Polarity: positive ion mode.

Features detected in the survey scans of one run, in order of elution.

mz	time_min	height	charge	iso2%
313.905	12.55	1.0e1	-	-
108.962	12.55	6.1e0	-	-
160.950	12.55	4.1e0	-	-
267.897	12.57	9.1e0	-	-
109.512	12.57	6.1e0	-	-
105.961	12.57	3.0e0	-	-
101.071	12.58	2.0e1	-	-
184.923	12.58	1.1e1	-	-
112.515	12.58	9.1e0	-	-
184.929	12.60	1.4e1	-	-
100.954	12.62	1.2e1	-	-
281.052	12.63	1.1e1	-	-
113.016	12.63	7.7e0	-	-
273.892	12.63	5.0e0	-	-
110.975	12.63	4.1e0	-	-
250.865	12.65	1.8e1	-	-
245.881	12.67	1.7e1	-	-
154.967	12.69	1.6e1	-	-
119.961	12.70	1.1e1	-	-
181.928	12.70	8.1e0	-	-
128.956	12.70	7.1e0	-	-
137.969	12.72	1.6e1	-	-
252.860	12.74	1.4e1	-	-
112.963	12.74	7.1e0	-	-
185.988	12.74	6.1e0	-	-
184.926	12.77	9.1e0	-	-
179.077	12.77	9.1e0	-	-
144.960	12.79	7.2e0	-	-
158.961	12.80	2.0e1	-	-
223.994	12.80	1.1e1	-	-
108.961	12.80	9.0e0	-	-
108.516	12.82	1.2e1	-	-
116.969	12.82	8.2e0	-	-
149.022	12.84	1.1e1	-	-
141.957	12.86	2.1e1	-	-
252.864	12.86	1.6e1	-	-
114.960	12.86	1.1e1	-	-
284.909	12.86	7.1e0	-	-
149.933	12.87	1.2e1	-	-
313.899	12.87	7.3e0	-	-
125.968	12.89	9.4e0	-	-
454.374	12.89	5.1e0	-	-
297.084	12.91	9.1e0	-	-
102.093	12.91	6.1e0	-	-
135.971	12.92	1.6e1	-	-
484.387	12.92	4.1e0	-	-
250.863	12.94	1.3e1	-	-
149.928	12.94	8.4e0	-	-
102.011	12.94	7.1e0	-	-
153.122	12.94	6.8e0	-	-
100.410	12.94	5.1e0	-	-
156.989	12.96	9.1e0	-	-
116.965	12.96	7.1e0	-	-
279.162	12.96	4.1e0	-	-
100.960	12.97	1.9e1	-	-
118.965	12.97	1.3e1	-	-
133.931	12.97	7.1e0	-	-
263.894	12.97	4.1e0	-	-
313.905	12.99	1.0e1	-	-
161.972	12.99	6.1e0	-	-
142.994	13.01	2.1e1	-	-
108.517	13.01	1.3e1	-	-
111.522	13.01	1.2e1	-	-
144.986	13.01	9.1e0	-	-
137.134	13.01	3.0e0	-	-
186.931	13.03	1.3e1	-	-
124.967	13.03	7.1e0	-	-
187.929	13.04	1.3e1	-	-
185.919	13.04	1.3e1	-	-
267.266	13.04	5.7e0	-	-
252.855	13.06	1.4e1	-	-
153.130	13.08	1.0e1	-	-
546.396	13.08	6.1e0	-	-
291.249	13.08	4.1e0	-	-
183.926	13.09	9.1e0	-	-
113.016	13.11	1.0e1	-	-
512.418	13.11	5.1e0	-	-
137.134	13.11	3.0e0	-	-
102.509	13.13	1.3e1	-	-
106.900	13.13	3.0e0	-	-
282.282	13.14	1.2e1	-	-
109.517	13.14	6.1e0	-	-
287.849	13.14	3.0e0	-	-
640.296	13.16	9.1e0	-	-
715.190	13.16	5.7e0	-	-
246.883	13.16	5.1e0	-	-
306.887	13.16	5.1e0	-	-
106.912	13.16	3.0e0	-	-
258.908	13.20	8.1e0	-	-
102.090	13.20	4.8e0	-	-
161.967	13.21	8.1e0	-	-
108.906	13.21	4.1e0	-	-
291.890	13.23	2.0e1	-	-
223.990	13.23	1.7e1	-	-
187.922	13.23	1.5e1	-	-
108.515	13.23	1.1e1	-	-
484.381	13.23	9.1e0	-	-
102.505	13.25	1.0e1	-	-
189.930	13.25	7.1e0	-	-
267.272	13.25	7.0e0	-	-
158.961	13.26	1.3e1	-	-
118.963	13.26	5.8e0	-	-
747.568	13.26	5.1e0	-	-
614.478	13.28	1.3e1	-	-
313.899	13.28	1.3e1	-	-
108.517	13.30	1.2e1	-	-
659.525	13.30	6.1e0	-	-
702.546	13.31	1.9e1	-	-
114.956	13.31	1.2e1	-	-
125.965	13.31	6.1e0	-	-
293.888	13.33	1.8e1	-	-
172.987	13.35	9.1e0	-	-
187.931	13.37	1.5e1	-	-
526.429	13.37	1.1e1	-	-
109.513	13.37	5.1e0	-	-
103.960	13.38	1.0e1	-	-
100.955	13.40	1.4e1	-	-
215.886	13.40	8.1e0	-	-
181.929	13.40	7.2e0	-	-
288.898	13.40	3.0e0	-	-
114.964	13.42	7.2e0	-	-
283.281	13.42	5.1e0	-	-
748.567	13.42	5.1e0	-	-
111.119	13.43	1.1e1	-	-
111.519	13.45	1.8e1	-	-
153.128	13.45	8.1e0	-	-
108.909	13.45	5.1e0	-	-
241.885	13.47	1.5e1	-	-
149.935	13.47	9.1e0	-	-
102.009	13.47	7.1e0	-	-
791.588	13.48	1.4e1	-	-
526.420	13.48	1.3e1	-	-
185.991	13.48	1.1e1	-	-
116.959	13.48	8.1e0	-	-
685.509	13.48	6.1e0	-	-
572.437	13.48	4.1e0	-	-
183.967	13.50	8.1e0	-	-
703.532	13.52	1.4e1	-	-
128.032	13.52	9.6e0	-	-
487.300	13.52	8.1e0	-	-
250.860	13.54	1.4e1	-	-
747.579	13.54	1.4e1	-	-
102.507	13.54	1.2e1	-	-
313.900	13.55	1.0e1	-	-
100.959	13.57	2.1e1	-	-
156.992	13.57	1.0e1	-	-
293.883	13.57	9.1e0	-	-
184.924	13.57	8.1e0	-	-
158.961	13.59	1.1e1	-	-
672.511	13.59	6.1e0	-	-
189.930	13.59	6.1e0	-	-
644.484	13.59	4.1e0	-	-
283.269	13.60	9.1e0	-	-
114.015	13.60	3.0e0	-	-
113.015	13.62	1.0e1	-	-
103.086	13.62	3.0e0	-	-
245.885	13.64	1.5e1	-	-
103.962	13.64	9.1e0	-	-
112.960	13.64	6.1e0	-	-
100.187	13.64	5.8e0	-	-
791.592	13.65	1.9e1	-	-
149.027	13.65	1.1e1	-	-
848.620	13.65	1.0e1	-	-
110.016	13.65	4.1e0	-	-
834.625	13.67	1.8e1	-	-
291.894	13.67	1.4e1	-	-
108.516	13.67	1.1e1	-	-
102.091	13.67	8.1e0	-	-
556.439	13.69	8.1e0	-	-
286.911	13.69	7.5e0	-	-
108.904	13.69	5.1e0	-	-
142.990	13.71	1.9e1	-	-
185.928	13.71	9.1e0	-	-
223.067	13.71	6.1e0	-	-
335.276	13.71	4.1e0	-	-
313.909	13.72	1.5e1	-	-
223.984	13.72	1.2e1	-	-
181.921	13.72	6.1e0	-	-
760.573	13.74	1.7e1	-	-
116.967	13.74	1.0e1	-	-
804.624	13.74	9.1e0	-	-
686.512	13.74	6.1e0	-	-
655.271	13.76	1.5e1	-	-
149.933	13.76	9.1e0	-	-
144.984	13.76	8.1e0	-	-
102.967	13.76	7.7e0	-	-
187.982	13.76	6.1e0	-	-
391.281	13.77	1.1e1	-	-
146.958	13.77	6.1e0	-	-
272.891	13.77	4.1e0	-	-
112.517	13.79	5.1e0	-	-
427.374	13.81	5.1e0	-	-
685.511	13.82	1.4e1	-	-
133.927	13.82	6.1e0	-	-
761.582	13.84	1.0e1	-	-
172.988	13.84	8.1e0	-	-
572.458	13.84	7.1e0	-	-
354.928	13.86	4.1e0	-	-
241.889	13.88	1.6e1	-	-
111.521	13.88	1.1e1	-	-
295.888	13.88	8.1e0	-	-
137.969	13.88	8.1e0	-	-
183.962	13.89	1.1e1	-	-
100.475	13.89	8.1e0	-	-
102.009	13.89	8.0e0	-	-
185.923	13.89	7.1e0	-	-
267.272	13.89	6.1e0	-	-
109.514	13.91	8.1e0	-	-
179.074	13.91	6.1e0	-	-
729.531	13.91	6.1e0	-	-
250.865	13.93	1.6e1	-	-
553.432	13.93	1.4e1	-	-
392.289	13.93	6.1e0	-	-
760.582	13.94	1.5e1	-	-
571.455	13.96	2.1e1	-	-
223.987	13.98	1.8e1	-	-
256.912	13.98	1.0e1	-	-
137.966	13.98	9.9e0	-	-
616.475	13.98	7.1e0	-	-
144.985	13.99	8.1e0	-	-
174.960	13.99	7.1e0	-	-
421.354	13.99	5.1e0	-	-
795.519	13.99	4.1e0	-	-
438.379	14.01	1.6e1	-	-
245.878	14.01	1.6e1	-	-
112.516	14.01	1.4e1	-	-
373.103	14.01	1.2e1	-	-
685.503	14.01	1.0e1	-	-
585.466	14.01	6.1e0	-	-
281.052	14.03	1.6e1	-	-
497.174	14.03	1.2e1	-	-
172.987	14.03	5.7e0	-	-
187.927	14.05	1.0e1	-	-
244.880	14.05	8.1e0	-	-
730.529	14.05	7.1e0	-	-
118.965	14.05	6.1e0	-	-
109.514	14.05	5.5e0	-	-
660.486	14.05	5.1e0	-	-
223.061	14.06	1.8e1	-	-
716.549	14.06	1.6e1	1	-
527.434	14.06	1.5e1	-	-
707.491	14.08	1.2e1	-	-
153.130	14.08	9.7e0	-	-
102.094	14.08	8.9e0	-	-
179.076	14.10	7.1e0	-	-
391.283	14.11	1.3e1	-	-
352.318	14.11	9.1e0	-	-
438.385	14.13	1.8e1	-	-
641.485	14.13	1.2e1	-	-
133.932	14.13	6.1e0	-	-
663.488	14.15	8.1e0	-	-
119.956	14.15	7.1e0	-	-
153.963	14.15	4.1e0	-	-
615.487	14.16	1.8e1	-	-
685.505	14.16	8.9e0	-	-
106.912	14.16	5.4e0	-	-
597.454	14.18	1.1e1	-	-
391.291	14.20	1.7e1	-	-
245.881	14.20	1.7e1	-	-
553.425	14.20	1.0e1	-	-
149.937	14.22	1.1e1	-	-
100.956	14.22	8.5e0	-	-
185.925	14.22	7.1e0	-	-
540.442	14.23	1.2e1	-	-
291.886	14.23	1.0e1	-	-
715.196	14.23	8.1e0	-	-
100.319	14.23	6.1e0	-	-
283.262	14.25	1.0e1	-	-
103.960	14.25	1.0e1	-	-
554.460	14.25	8.4e0	-	-
717.552	14.25	6.1e0	-	-
135.969	14.27	1.2e1	-	-
100.082	14.27	6.4e0	-	-
119.960	14.27	4.1e0	-	-
438.381	14.28	1.9e1	-	-
483.396	14.28	1.1e1	-	-
391.283	14.28	1.0e1	-	-
184.922	14.28	5.1e0	-	-
153.125	14.30	9.1e0	-	-
338.350	14.30	9.1e0	-	-
497.414	14.30	5.9e0	-	-
523.852	14.30	4.1e0	-	-
496.421	14.32	1.8e1	-	-
452.395	14.32	1.7e1	-	-
410.355	14.32	7.3e0	-	-
106.905	14.32	5.1e0	-	-
245.876	14.33	1.6e1	-	-
187.929	14.33	1.3e1	-	-
466.417	14.33	7.1e0	-	-
181.925	14.33	7.1e0	-	-
703.529	14.35	1.7e1	-	-
223.989	14.37	1.3e1	-	-
179.071	14.37	1.0e1	-	-
153.131	14.37	8.1e0	-	-
252.860	14.37	7.9e0	-	-
128.034	14.37	7.1e0	-	-
100.074	14.37	5.1e0	-	-
149.934	14.39	1.6e1	-	-
377.326	14.40	1.1e1	-	-
730.580	14.40	8.1e0	-	-
584.476	14.40	6.1e0	-	-
659.521	14.44	1.5e1	-	-
482.834	14.44	8.1e0	-	-
427.381	14.45	1.8e1	-	-
297.086	14.45	1.7e1	-	-
615.484	14.45	1.2e1	-	-
313.903	14.45	7.1e0	-	-
186.982	14.47	1.8e1	-	-
139.989	14.47	1.6e1	-	-
102.093	14.47	1.1e1	-	-
366.318	14.47	9.1e0	-	-
144.959	14.47	5.1e0	-	-
133.926	14.49	6.1e0	-	-
482.410	14.50	1.8e1	-	-
760.599	14.50	8.1e0	-	-
355.074	14.50	6.1e0	-	-
283.270	14.52	1.0e1	-	-
352.312	14.54	7.1e0	-	-
468.395	14.56	7.3e0	-	-
496.425	14.57	8.1e0	-	-
367.193	14.57	4.1e0	-	-
112.516	14.59	7.1e0	-	-
256.896	14.59	5.1e0	-	-
283.263	14.61	1.0e1	-	-
102.126	14.61	8.0e0	-	-
111.520	14.61	6.2e0	-	-
619.433	14.61	5.1e0	-	-
282.279	14.62	1.2e1	-	-
659.512	14.62	9.1e0	-	-
637.301	14.64	1.9e1	-	-
153.127	14.64	1.2e1	-	-
584.480	14.64	1.0e1	-	-
422.378	14.64	8.1e0	-	-
184.928	14.64	7.0e0	-	-
102.503	14.64	6.1e0	-	-
223.992	14.66	1.5e1	-	-
102.507	14.66	9.1e0	-	-
410.344	14.66	4.1e0	-	-
639.299	14.67	1.6e1	-	-
443.327	14.67	1.0e1	-	-
408.367	14.67	1.0e1	-	-
139.986	14.69	1.8e1	-	-
223.065	14.69	6.5e0	-	-
391.294	14.71	1.3e1	-	-
106.907	14.71	9.6e0	-	-
927.233	14.71	7.1e0	-	-
707.494	14.74	7.1e0	-	-
119.958	14.74	6.1e0	-	-
295.897	14.74	4.1e0	-	-
111.523	14.79	9.4e0	-	-
421.350	14.79	6.1e0	-	-
440.354	14.81	1.1e1	-	-
483.420	14.81	7.1e0	-	-
179.071	14.84	1.0e1	-	-
255.228	14.84	9.0e0	-	-
284.276	14.84	5.1e0	-	-
128.028	14.86	7.8e0	-	-
185.930	14.86	5.1e0	-	-
672.517	14.88	1.1e1	-	-
102.126	14.88	7.1e0	-	-
928.251	14.88	6.1e0	-	-
751.519	14.90	7.1e0	-	-
111.521	14.93	9.1e0	-	-
655.297	14.93	6.1e0	-	-
717.537	14.93	5.1e0	-	-
284.905	14.95	1.6e1	-	-
179.074	14.95	5.1e0	-	-
339.349	14.98	7.1e0	-	-
102.088	15.00	1.6e1	-	-
142.995	15.00	1.3e1	-	-
139.992	15.00	1.2e1	-	-
509.392	15.00	5.1e0	-	-
423.329	15.00	4.1e0	-	-
101.633	15.00	3.0e0	-	-
724.564	15.01	3.0e0	-	-
170.101	15.05	1.6e1	-	-
427.369	15.05	1.5e1	-	-
537.167	15.07	1.1e1	-	-
793.232	15.07	5.1e0	-	-
760.579	15.10	1.4e1	-	-
156.985	15.10	7.1e0	-	-
615.489	15.10	7.1e0	-	-
100.372	15.10	3.1e0	-	-
256.264	15.12	1.3e1	-	-
114.960	15.12	1.1e1	-	-
103.957	15.12	1.0e1	-	-
102.128	15.13	5.4e0	-	-
170.098	15.15	1.7e1	-	-
111.520	15.15	1.3e1	-	-
149.022	15.15	9.1e0	-	-
274.894	15.15	7.1e0	-	-
172.987	15.17	1.6e1	-	-
184.925	15.17	7.1e0	-	-
333.305	15.17	3.1e0	-	-
144.984	15.18	1.4e1	-	-
528.405	15.18	1.1e1	-	-
142.096	15.18	9.1e0	-	-
595.195	15.18	7.4e0	-	-
672.510	15.20	1.5e1	-	-
102.011	15.20	1.2e1	-	-
